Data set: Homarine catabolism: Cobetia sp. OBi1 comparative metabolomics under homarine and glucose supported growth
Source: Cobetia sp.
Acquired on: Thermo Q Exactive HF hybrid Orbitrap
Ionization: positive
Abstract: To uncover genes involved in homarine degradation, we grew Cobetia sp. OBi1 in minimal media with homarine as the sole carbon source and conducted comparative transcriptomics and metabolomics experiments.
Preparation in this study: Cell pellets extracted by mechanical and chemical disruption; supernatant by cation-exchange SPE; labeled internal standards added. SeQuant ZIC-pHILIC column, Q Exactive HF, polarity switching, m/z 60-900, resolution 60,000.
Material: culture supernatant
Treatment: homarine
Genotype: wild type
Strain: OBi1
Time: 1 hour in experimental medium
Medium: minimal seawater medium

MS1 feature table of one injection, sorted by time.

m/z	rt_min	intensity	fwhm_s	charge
195.088	10.82	2.3e4	17	-
191.111	10.82	1.9e4	29	-
139.087	10.82	1.9e4	91	-
170.118	10.83	2.2e4	137	-
60.058	10.86	1.9e5	14	-
213.160	10.86	2.3e4	66	-
122.027	10.86	2.2e4	21	-
70.041	10.88	2.0e4	6	-
147.077	10.89	1.2e5	18	-
101.080	10.89	2.1e4	17	-
142.004	10.89	2.0e4	18	-
338.057	10.89	2.0e4	36	-
130.050	10.91	7.5e4	16	-
135.056	10.91	2.1e4	10	-
453.016	10.92	6.3e4	16	-
171.077	10.92	2.2e4	14	-
125.045	10.92	2.0e4	15	-
431.033	10.94	2.1e5	15	1
132.077	10.94	1.1e5	16	-
141.047	10.94	8.2e4	22	-
136.022	10.94	4.9e4	170	-
415.018	10.94	4.5e4	14	-
343.155	10.94	2.5e4	56	-
705.104	10.94	2.5e4	7	-
357.099	10.94	2.2e4	12	-
119.046	10.94	2.1e4	11	-
123.117	10.94	1.9e4	21	-
416.052	10.95	1.2e5	17	-
173.092	10.95	3.3e4	18	-
227.363	10.95	2.5e4	32	-
100.040	10.95	2.1e4	122	-
352.059	10.97	9.5e4	15	-
65.027	10.97	2.8e4	35	-
162.009	10.97	1.9e4	6	-
509.011	10.97	1.9e4	12	-
100.113	10.98	1.5e5	125	-
397.020	10.98	4.2e4	12	-
352.910	10.98	1.9e4	18	-
417.054	11.00	3.3e4	18	-
376.041	11.00	2.9e4	18	-
591.155	11.00	2.8e4	18	-
120.077	11.00	2.3e4	17	-
279.060	11.00	2.3e4	52	-
209.154	11.00	2.1e4	28	-
166.059	11.00	1.9e4	35	-
159.113	11.02	2.7e4	61	-
158.081	11.02	2.1e4	6	-
120.066	11.03	1.9e5	16	-
102.067	11.03	2.6e4	64	-
113.071	11.05	9.1e4	19	-
217.130	11.05	7.6e4	11	-
179.064	11.05	2.4e4	30	-
133.064	11.05	2.2e4	24	-
278.904	11.06	2.9e4	35	-
129.066	11.08	6.8e4	15	-
160.074	11.08	6.3e4	11	-
313.997	11.08	2.5e4	19	-
280.993	11.08	2.4e4	62	-
144.102	11.08	2.2e4	60	-
227.212	11.08	2.1e4	96	-
121.029	11.08	2.0e4	7	-
151.097	11.08	1.9e4	18	-
230.140	11.08	1.9e4	17	-
95.050	11.09	5.4e4	67	-
176.092	11.09	2.8e4	19	-
536.166	11.09	2.4e4	135	-
126.103	11.09	2.1e4	27	-
162.076	11.11	3.6e4	17	-
318.080	11.11	3.4e4	30	-
98.061	11.11	2.5e4	61	-
186.944	11.11	2.0e4	21	-
231.077	11.11	1.9e4	16	-
144.928	11.12	2.0e4	6	-
123.007	11.12	1.9e4	15	-
239.064	11.14	3.9e4	12	-
251.985	11.14	2.0e4	109	-
217.082	11.15	1.8e5	13	-
137.071	11.15	2.2e4	51	-
189.087	11.17	3.2e4	18	-
347.139	11.20	3.1e4	8	-
294.952	11.20	2.3e4	72	-
278.066	11.20	2.0e4	59	-
240.104	11.20	2.0e4	14	-
134.045	11.22	4.0e4	15	-
357.099	11.23	1.9e4	11	-
153.077	11.23	1.9e4	16	-
121.029	11.25	2.2e4	54	-
82.538	11.26	2.2e4	40	-
227.360	11.26	2.1e4	19	-
413.988	11.26	2.0e4	18	-
94.546	11.28	5.1e4	7	-
125.045	11.28	2.4e4	6	-
163.098	11.28	2.1e4	150	-
187.087	11.28	1.9e4	11	-
140.057	11.29	3.5e4	46	-
302.103	11.32	7.3e4	182	-
88.040	11.32	3.4e4	19	-
161.129	11.32	2.7e4	54	-
279.996	11.32	2.6e4	64	-
97.065	11.32	2.0e4	50	-
